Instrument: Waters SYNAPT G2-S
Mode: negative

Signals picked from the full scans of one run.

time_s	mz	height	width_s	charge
721	325.110	1.3e2	22	-
722	299.094	2.2e2	14	-
722	271.029	1.8e2	19	-
722	392.225	1.6e2	7	-
722	423.160	1.5e2	5	-
722	452.918	1.3e2	23	-
723	206.986	2.1e2	18	-
723	382.235	1.2e2	7	-
723	354.036	1.0e2	9	-
724	353.163	3.3e2	7	-
724	477.318	1.6e2	6	-
725	836.581	3.2e2	11	-
725	201.496	2.0e2	16	-
725	204.981	1.8e2	13	-
727	296.949	3.2e2	11	-
727	292.984	2.0e2	18	-
727	919.700	1.6e2	15	-
727	313.114	1.4e2	12	-
727	492.357	1.2e2	10	-
727	397.331	1.0e2	9	-
728	271.061	2.5e2	11	-
728	333.138	2.1e2	10	-
728	293.012	2.0e2	36	-
728	384.934	1.9e2	7	-
728	432.855	1.3e2	18	-
729	333.004	1.7e2	12	-
729	571.285	1.5e2	11	-
729	297.241	1.4e2	13	-
729	240.928	1.0e2	11	-
730	208.496	2.8e2	15	-
730	382.170	1.8e2	8	-
730	166.000	1.7e2	31	-
730	352.022	1.5e2	18	-
731	425.364	3.0e2	5	-
731	737.586	2.8e2	21	-
731	385.190	2.2e2	11	-
732	322.892	2.8e2	18	-
732	179.071	2.4e2	15	-
733	145.929	2.0e2	14	-
733	344.152	1.3e2	8	-
734	836.582	2.9e2	9	-
734	282.991	2.2e2	23	-
734	268.038	2.0e2	29	-
734	481.420	1.2e2	8	-
735	196.983	2.9e2	9	-
735	369.170	2.7e2	9	-
735	206.897	2.2e2	8	-
735	348.999	2.2e2	10	-
735	500.840	1.9e2	8	-
735	601.359	1.6e2	8	-
735	667.511	1.6e2	18	-
735	171.947	1.4e2	11	-
735	380.157	1.3e2	10	-
736	341.195	2.8e2	14	-
736	135.894	2.1e2	34	-
736	377.068	1.9e2	9	-
736	723.575	1.8e2	11	-
736	620.840	1.8e2	11	-
736	326.190	1.8e2	11	-
736	465.304	1.7e2	18	-
736	128.035	1.1e2	10	-
738	599.317	2.7e2	10	-
738	865.493	2.5e2	22	-
738	333.132	2.3e2	11	-
739	709.555	3.1e2	18	-
739	393.169	2.2e2	24	-
739	235.101	1.9e2	12	-
740	536.880	1.6e2	8	-
740	196.025	1.5e2	11	-
740	710.743	9.0e1	8	-
741	377.162	1.5e2	18	-
741	128.959	1.5e2	23	-
741	837.576	1.4e2	12	-
742	259.994	2.3e2	28	-
742	381.189	2.3e2	10	-
742	196.947	2.2e2	11	-
742	228.982	1.8e2	15	-
742	558.802	1.4e2	7	-
743	204.125	2.4e2	18	-
743	293.011	2.4e2	14	-
743	409.307	2.1e2	16	-
743	240.926	1.3e2	8	-
744	236.961	3.0e2	27	-
745	920.706	2.1e2	15	-
745	201.859	1.6e2	15	-
745	390.880	1.5e2	7	-
746	299.094	3.0e2	22	-
746	183.006	2.0e2	9	-
747	312.171	3.0e2	34	-
747	425.256	2.3e2	23	-
747	485.273	1.7e2	11	-
747	158.082	1.7e2	19	-
747	225.053	1.6e2	25	-
747	250.146	1.2e2	6	-
748	357.161	2.9e2	12	-
748	333.134	2.7e2	30	-
748	919.702	2.5e2	11	-
748	439.270	2.2e2	12	-
748	552.854	1.9e2	50	-
748	230.997	1.9e2	18	-
